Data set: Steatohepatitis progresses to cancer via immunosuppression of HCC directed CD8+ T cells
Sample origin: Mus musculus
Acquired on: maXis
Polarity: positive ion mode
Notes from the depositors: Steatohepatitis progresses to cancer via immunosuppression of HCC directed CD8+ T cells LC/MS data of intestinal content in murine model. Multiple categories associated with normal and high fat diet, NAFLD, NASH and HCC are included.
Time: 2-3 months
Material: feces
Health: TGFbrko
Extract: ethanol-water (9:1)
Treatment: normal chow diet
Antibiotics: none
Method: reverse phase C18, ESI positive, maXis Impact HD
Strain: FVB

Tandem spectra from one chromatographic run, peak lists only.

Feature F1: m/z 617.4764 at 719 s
**> 20 %** 617.4725 615.4609
**5–20 %** 604.4698 614.4481 605.4783 456.3954 321.2425 335.2348 615.3971 319.1822 319.2237 195.1052 305.2439
**≤ 5 %** 349.9779 288.2482 82.1185 129.0438 195.1720 311.1599 517.5913 308.1264 202.1173

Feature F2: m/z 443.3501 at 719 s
**> 20 %** 443.3539
**5–20 %** 159.1119 324.8076 337.0204 421.2201 352.6838 233.1898 175.1143 381.1858 427.3551 207.1201 234.0807 336.1456 357.1132 401.3319 441.3155 440.4239 417.2888 423.3530 217.1363 83.0836 225.0344

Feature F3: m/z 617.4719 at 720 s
**> 20 %** 617.4779 615.4618 604.4783
**5–20 %** 347.2539 576.4407 201.1170 321.2403 175.1499 265.1457 267.1346 293.1902 341.2109 348.2552 342.3063 343.3227 605.8258 335.2182 315.1274 188.1226 133.0857 230.1567 604.4210

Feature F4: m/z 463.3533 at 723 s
**> 20 %** 463.3569 461.3448
**5–20 %** 460.3562 175.1015 217.1899 226.9549 419.3592 406.2082 89.0604 297.0819 127.0665 348.3453 223.1442 155.0128 445.3641 461.1599 209.0774 416.3524 374.3391 460.3307 261.1817 456.7299

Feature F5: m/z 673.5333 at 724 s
**> 20 %** 357.2773 358.2816 671.4706 670.4910 281.2456 375.2949 299.2515 339.2650
**5–20 %** 263.2383 247.1684 671.5295 218.1179 533.4617 367.3323 409.2955 273.2724 137.1100 201.1651 670.4314 86.0937 445.2614 185.1571

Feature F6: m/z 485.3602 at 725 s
**> 20 %** 483.3446 485.3599
**5–20 %** 483.2982 469.3360 437.3366
**≤ 5 %** 321.2408 427.3191 483.5855 369.8826 439.3682 465.4001 468.3126

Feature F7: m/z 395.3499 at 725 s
**> 20 %** 395.3511
**5–20 %** 393.3503 267.2622 349.2997 83.0824 257.2209 237.1093 393.1879 107.0824
**≤ 5 %** 393.2973 145.1017 202.1283 209.1882 249.1584 270.1492 174.0913 213.1665 371.2038

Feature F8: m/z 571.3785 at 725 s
**> 20 %** 571.3751
**5–20 %** 434.2391 433.2299 568.5573 569.4147 433.2794 244.1841 435.2436 503.2999 267.2131 347.2770 400.2531 352.2386 554.4448 379.1841 569.5680 208.0810 271.0193 568.3772 569.3682 283.1039 414.3504

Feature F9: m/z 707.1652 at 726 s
**> 20 %** 707.1685
**5–20 %** 705.5206
**≤ 5 %** 703.5045 704.5368 225.0416 705.4182 703.5607 355.0675 300.0571 363.9182 371.8941 223.0665 704.2054 299.0725 447.2869 704.5002 356.0684 373.1050 285.0188 383.1948 705.6432 431.0860

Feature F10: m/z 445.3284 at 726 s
**> 20 %** 445.3251
**5–20 %** 217.1483 443.3650 216.1399 81.0707 131.0549 271.2401 311.2313 428.3694 182.0824 188.1510 443.3015 100.0701 205.1185 302.2364 443.1385 83.0843 201.1240 95.0500 189.0947 153.1260 238.0352

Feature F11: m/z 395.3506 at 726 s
**> 20 %** 395.3488
**5–20 %** 190.0498 393.2903 189.0049 306.2272 186.0938 188.1151 379.3140 205.0123 218.1571 380.3136 283.0970 202.1262 315.8122 115.9693 133.0991 177.1598 273.1802 355.1597 392.2210
**≤ 5 %** 280.1695 143.0852

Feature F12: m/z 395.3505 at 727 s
**> 20 %** 395.3519
**5–20 %** 131.0032 266.1018 197.1293 168.0349 125.0596 210.1324 127.0759 145.1040 232.1063 207.1701 225.0428 314.0083 370.2018 204.1276 323.9998 95.0854 154.9771 375.2931 393.2954
**≤ 5 %** 280.1723 316.1611

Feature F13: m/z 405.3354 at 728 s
**> 20 %** 403.3565 403.3051 403.3273 201.0191 402.8289 403.1771
**5–20 %** 111.0417 137.1359 367.1480 201.1534 216.1329 302.2117 98.9862 302.1527 326.2563 347.1661 134.0949 362.2987 216.9396 230.0083 346.1758 400.4885

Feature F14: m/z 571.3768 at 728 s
**> 20 %** 571.3745 434.2416
**5–20 %** 433.2432 569.4117 503.3119 419.2401 317.2617 463.3165 212.0923 237.2150 82.0751 379.2003
**≤ 5 %** 207.1059 258.1515 501.3396 162.0902 309.1024 335.2043 459.2520 117.0935 126.0940 499.3168

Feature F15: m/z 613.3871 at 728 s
**> 20 %** 613.3839
**5–20 %** 611.4351 610.3526 571.3708 204.1118 257.0876 611.4899 311.1217 508.4424
**≤ 5 %** 572.3724 308.1549 369.1715 217.2034 216.1407 455.9690 583.3734 220.9967 547.2392 206.1517 596.4592 576.2291 598.3884

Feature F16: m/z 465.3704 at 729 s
**> 20 %** 465.3717 463.3598
**5–20 %** 216.1485 159.1185 425.3415 429.3759 244.0219 112.0875 207.1789 361.3975 119.0849 245.0794 381.2777 204.1395 234.1086 395.3524 446.3019 223.0676 303.0894 381.2065 180.1407 151.0743

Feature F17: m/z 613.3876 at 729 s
**> 20 %** 613.3856
**5–20 %** 572.3760
**≤ 5 %** 571.3713 398.2725 611.3842 320.3054 565.2218 165.1162 399.2771 317.2162 337.1275 528.3618 461.5212 610.5013 88.1093 105.0684 377.1808 149.0984 241.9477 223.2070 232.1297 443.1501

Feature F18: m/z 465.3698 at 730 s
**> 20 %** 465.3700 463.3604
**5–20 %** 179.0729 205.0513 367.9522 445.3978 373.3109 153.0248 445.3642 463.2527 155.1451 201.1651 282.2154 350.1618 334.2017 235.0338 223.0668 253.0962 296.2901 442.8328 446.3727 395.2606

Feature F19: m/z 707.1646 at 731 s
**> 20 %** 707.1669
**5–20 %** 705.5217 705.4598 704.5125 703.4939 371.0969 704.8426
**≤ 5 %** 448.3222 447.1085 704.5578 487.3132 300.0623 705.5688 389.2167 687.4755 373.1140 603.5302 430.0823 286.1736 402.3469 252.8444 288.8342

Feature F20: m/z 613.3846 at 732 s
**> 20 %** 613.3854
**5–20 %** 571.3763 431.2789 611.4763 209.0844
**≤ 5 %** 463.1211 594.7102 334.2266 611.4246 340.0938 397.2548 488.7354 610.5767 233.1691 281.2263 603.4245 331.1833 157.0939 445.2919 596.4734 542.3227 308.2868

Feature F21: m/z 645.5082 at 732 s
**> 20 %** 645.5049 643.4899
**5–20 %** 642.4503 347.2518 365.2669
**≤ 5 %** 321.2373 348.2609 509.4484 624.4405 349.2724 599.4105 335.2271 338.1666 169.1194 295.1335 501.4757 287.1896 642.9441 336.2313 406.2243 536.3372 327.1793

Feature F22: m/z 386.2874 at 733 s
**> 20 %** 106.0640
**5–20 %** 112.0216 386.2911 339.1809 185.1259 369.1868 163.1449 107.0624 109.0985 187.0152 279.0984 125.0936 153.1229 205.1854 371.2304 204.9133
**≤ 5 %** 141.1644 346.1650 195.1067

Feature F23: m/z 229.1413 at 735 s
**> 20 %** 229.1409
**5–20 %** 172.0890 116.9522 189.1133 204.1029 105.0723 163.9668 202.1616 184.8705 189.0963 186.9761

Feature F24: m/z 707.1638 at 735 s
**> 20 %** 707.1682
**5–20 %** 704.5031 705.5327 703.5000 704.8312 81.0689 305.8709 705.4651 705.4159 364.3372 526.3705 355.0745 705.5833 149.0917 413.2773 373.1036 272.8487 407.1859 698.8197 299.0738 583.4026
**≤ 5 %** 200.2110

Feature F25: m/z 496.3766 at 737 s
**> 20 %** 216.1383 201.1154
**5–20 %** 494.5668 496.3723 173.0826 188.1073 172.0757 186.0921 217.1400 494.3895 494.3630

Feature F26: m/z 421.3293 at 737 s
**> 20 %** 421.3295
**5–20 %** 150.0291 85.1007 294.1842 419.1045 149.0202 339.1879 353.1740 191.9040 152.0842 199.0298 269.2148 403.4232 135.1130 165.0863 187.1311 172.9859 419.1582 259.0418 419.2672 217.1934
**≤ 5 %** 174.0112

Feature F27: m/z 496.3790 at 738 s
**> 20 %** 216.1381 201.1147 496.3760
**5–20 %** 494.5656 217.1408 202.1173 494.3702
**≤ 5 %** 186.0887 172.0739

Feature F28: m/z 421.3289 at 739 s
**> 20 %** 421.3288
**5–20 %** 217.2010 253.0448 109.0984 79.0565 199.0042 229.1973 297.2464 259.1747 278.9120 184.8837 338.2546 419.2707 419.3213 95.0850 127.1473 117.0719 135.9672 373.3243 402.8917 296.2461 357.0840

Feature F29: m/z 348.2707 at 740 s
**> 20 %** 106.0643
**5–20 %** 107.0680 331.3139 181.9508 105.0463 178.8624 306.1545 346.2109 240.0762 95.0824
**≤ 5 %** 179.1365 190.1369 326.2198 322.9218

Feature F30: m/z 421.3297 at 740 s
**> 20 %** 421.3337
**5–20 %** 191.1869 419.3484 127.1468 365.7242 339.2736 81.0709 249.0359 137.1091 419.2450 315.1513 107.0844 367.3322 166.0922 214.2531 253.1944 377.2206 203.0198 419.2786
**≤ 5 %** 199.0242 110.0579 149.1376

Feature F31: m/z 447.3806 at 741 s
**> 20 %** 447.3792
**5–20 %** 165.0925 427.3633 98.1053 414.7294 445.3776 125.0612 445.2784 169.1913 134.0675 107.0860 135.0824 193.0198 97.1002 217.1149 231.1413 234.1567 326.0331 333.3561 151.0393 177.1102 181.1917

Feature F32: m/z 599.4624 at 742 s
**> 20 %** 599.4644
**5–20 %** 597.4613 319.2267 596.4412 597.4005 323.1386 204.1018 304.1358 89.0586 378.2361 596.3971
**≤ 5 %** 266.1157 164.1094 398.4045 325.2095 516.3323 274.2231 584.7614 319.1947 189.1013 244.2044 245.0888

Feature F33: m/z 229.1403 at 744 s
**> 20 %** 229.1397
**5–20 %** 126.9699 199.0007 189.1073 204.0965 141.9849 121.9745 124.0755

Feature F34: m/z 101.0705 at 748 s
**> 20 %** 101.0711
**5–20 %** 100.0748

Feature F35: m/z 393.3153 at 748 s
**> 20 %** 393.3185
**5–20 %** 125.1311 268.1843 391.3623 149.0259 133.1015 167.0401 367.8144 215.1455 261.1531 81.0725 115.9629 185.1350 226.1671 197.1292 198.1042 303.2593 307.1474 241.1664 252.1822 391.2659 211.1472

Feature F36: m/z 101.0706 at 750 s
**> 20 %** 101.0706
**5–20 %** 98.0083

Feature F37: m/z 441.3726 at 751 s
**> 20 %** 439.3113 173.0239 384.2375 439.3904 273.2591 167.0394 260.2337 367.4098 109.1014 261.2596 174.0248 204.1436 249.1850 314.2719 386.3130 221.1007 277.2113 81.0656 191.0277 233.1564 371.2904 193.1248

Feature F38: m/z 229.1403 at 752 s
**> 20 %** 229.1398
**5–20 %** 204.1042 163.9509 211.1257 161.0831 189.1109 131.0636 148.0862 148.9515

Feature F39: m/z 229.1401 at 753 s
**> 20 %** 229.1433 190.0968
**5–20 %** 121.9730 184.8900 205.0143 212.1204 204.1010 163.9653 119.9772 125.0741 188.9902 204.9884

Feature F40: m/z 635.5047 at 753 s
**> 20 %** 635.5053 633.1531 633.4910 632.5141 632.4001 355.2633 469.3242
**5–20 %** 359.2253 329.7975 147.1134 516.3215 149.1196 131.0882 525.4692 218.1152 228.1354 319.2299 633.4003 353.2534 629.4053 617.4965 624.5580

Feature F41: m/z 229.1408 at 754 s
**> 20 %** 229.1424
**5–20 %** 204.9927 187.9809 148.0838 149.0639 181.9739 200.9785

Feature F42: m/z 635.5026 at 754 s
**> 20 %** 635.5066 633.4993 355.2693 633.1361 632.4757 633.5472 632.5308 245.1554 101.0731 469.3287 633.3996 232.1375
**5–20 %** 246.9502 330.2660 167.0592 632.4011 225.1636 81.0674 456.8425 506.3207 631.5085 199.1479

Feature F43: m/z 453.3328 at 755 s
**> 20 %** 453.3364
**5–20 %** 187.0346 451.3197
**≤ 5 %** 451.3986 173.0377 450.3619 211.1469 141.1216 188.0477 427.2679 86.0947 423.0935 154.9927 267.2703 302.8325 319.2224 100.1116 433.4049 451.2479 240.8471 450.3248 410.9496

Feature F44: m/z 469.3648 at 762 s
**> 20 %** 469.3623 216.1391 201.1159 466.5369 173.0860 467.5396
**5–20 %** 217.1388 216.1089 445.9170 466.3665 118.0690 313.2680 145.0836 279.1449 339.2674 177.1310 135.1129 376.7672 218.1479 421.2062 435.9981 104.9879

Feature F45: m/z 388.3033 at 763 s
**> 20 %** 106.0649
**5–20 %** 107.0668

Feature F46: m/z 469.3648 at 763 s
**> 20 %** 469.3640 216.1404 201.1120
**5–20 %** 217.1407 173.0846 186.0928 466.5439 456.3514 188.1067 229.1162 466.3204
**≤ 5 %** 159.0849 299.2532 189.1091 187.0885 413.3444 177.0897 144.0794 467.2796 97.0990 132.0461 171.8759

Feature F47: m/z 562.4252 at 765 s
**> 20 %** 562.4288
**5–20 %** 308.1365 560.1368 294.1098 295.1187 559.5093 434.2683 350.1748 560.3925 559.8693 322.1424 282.2829 378.2327 560.5215 547.3939 264.2730
**≤ 5 %** 224.1049 538.8947 448.2851 548.4104 379.2120 302.2149

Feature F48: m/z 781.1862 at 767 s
**> 20 %** 781.1874
**5–20 %** 184.0711
**≤ 5 %** 777.5470 355.0706 779.5353 777.5966 779.4930 117.0915 777.5108 778.2245 223.0551 285.0081 372.0959 356.0749 777.9272 429.0924 778.5218 510.9776 585.3835 779.6180 91.0415 374.7621

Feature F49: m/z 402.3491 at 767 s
**> 20 %** 402.3498 177.0887 111.0423
**5–20 %** 137.0600 138.0632 136.0509 359.3067
**≤ 5 %** 111.1145 321.2426 191.1052 397.2173 334.2852 85.0974 149.0616 163.0760 108.0569 289.2176 139.0663 384.3751 124.0549 150.0689 190.9062

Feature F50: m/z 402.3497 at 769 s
**> 20 %** 402.3483 137.0607
**5–20 %** 177.0910 138.0681 136.0504 111.0430 150.0660
**≤ 5 %** 400.3737 359.8499 219.1386 164.0820 248.1418 400.6795 277.1088 400.2752 121.0670 149.0875 151.0894 179.0862 365.3243 139.0940 135.1142

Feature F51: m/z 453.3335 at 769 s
**> 20 %** 453.3330 187.0359
**≤ 5 %** 205.0477 188.0385 451.3505 398.9843 450.3283 187.0788 189.0230

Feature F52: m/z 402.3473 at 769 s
**> 20 %** 402.3476 177.0929 137.0598 136.0495 138.0673
**5–20 %** 129.0662 110.0695 188.1085 162.0701 400.3128 150.0626 193.0790
**≤ 5 %** 205.1753 371.2153 384.3232

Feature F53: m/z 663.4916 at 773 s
**> 20 %** 663.4896
**5–20 %** 661.4987 576.4592 421.2659 660.5103 660.5385 387.2458 594.5040 369.2423
**≤ 5 %** 524.4735 495.2729 661.5630 567.6024 403.2688 660.4691 187.1027 224.1142 595.5286 659.6790 204.1142 388.2900 444.5231

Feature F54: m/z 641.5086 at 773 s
**> 20 %** 641.5145 106.0513 639.4674 623.5106 237.2184 360.2218 339.2503 359.2163 363.2586 266.2465 294.2454 364.2495 399.2826 624.5012 232.1348 219.2137 123.1143 319.2229 638.4473 312.2503 357.2017 381.2749

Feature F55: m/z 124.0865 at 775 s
**> 20 %** 124.0871
**≤ 5 %** 83.0590

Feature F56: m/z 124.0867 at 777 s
**> 20 %** 124.0860
**5–20 %** 83.0591

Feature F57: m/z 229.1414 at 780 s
**> 20 %** 229.1380 184.8871
**5–20 %** 186.9836 123.0422 211.1310 145.9556 130.9720 163.9676

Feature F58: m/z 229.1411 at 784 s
**> 20 %** 229.1419
**5–20 %** 175.0949 163.9677 120.9643 184.8862 186.9859 181.9687 142.9770 134.0710

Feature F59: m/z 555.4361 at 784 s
**> 20 %** 555.4380
**5–20 %** 142.9364 536.5028 538.5112 511.2787 537.4999 282.2818 280.2629 283.2843
**≤ 5 %** 162.9524 534.4923 243.2202 552.4450 83.0839 123.1197 241.8431 532.3041 219.0564 247.2366 276.1308 284.2853 368.1973

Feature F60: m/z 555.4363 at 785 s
**> 20 %** 555.4379 142.9400 536.5047
**5–20 %** 538.5220 276.1279 219.0670 511.2879 512.2942 518.4989 262.2592
**≤ 5 %** 553.5267 553.4376 282.2797 452.3682 270.9614 211.2039 216.0116 284.2860 300.2983 263.2534 321.9362 277.1383

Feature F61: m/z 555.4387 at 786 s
**> 20 %** 555.4391 142.9395
**5–20 %** 537.5036 536.5103 511.2838 538.5206 553.4167 282.2785 253.2154 552.5322
**≤ 5 %** 98.1066 276.1313 313.2833 473.4288 539.5361 553.3527 308.2944 353.3462 111.0800 272.2561 453.3628 553.1060

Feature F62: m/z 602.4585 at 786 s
**> 20 %** 599.4683 301.2163 321.1358 600.4572 321.2497 248.1637 404.2294 600.4152 334.1510 475.3010 587.4343 446.2682 320.2408 474.3000 390.2422 267.1736 293.0554 391.2012 276.1183 280.0981 284.1184 228.8982

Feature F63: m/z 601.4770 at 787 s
**> 20 %** 601.4808 599.4649
**5–20 %** 474.2947 599.5435 580.4180 321.2368 502.3354 390.2022 321.1432 598.4379 376.2257 376.1921 516.3281
**≤ 5 %** 391.4600 545.3232 149.0901 123.1160 159.1148 248.1474 282.2255 598.5241 597.8956
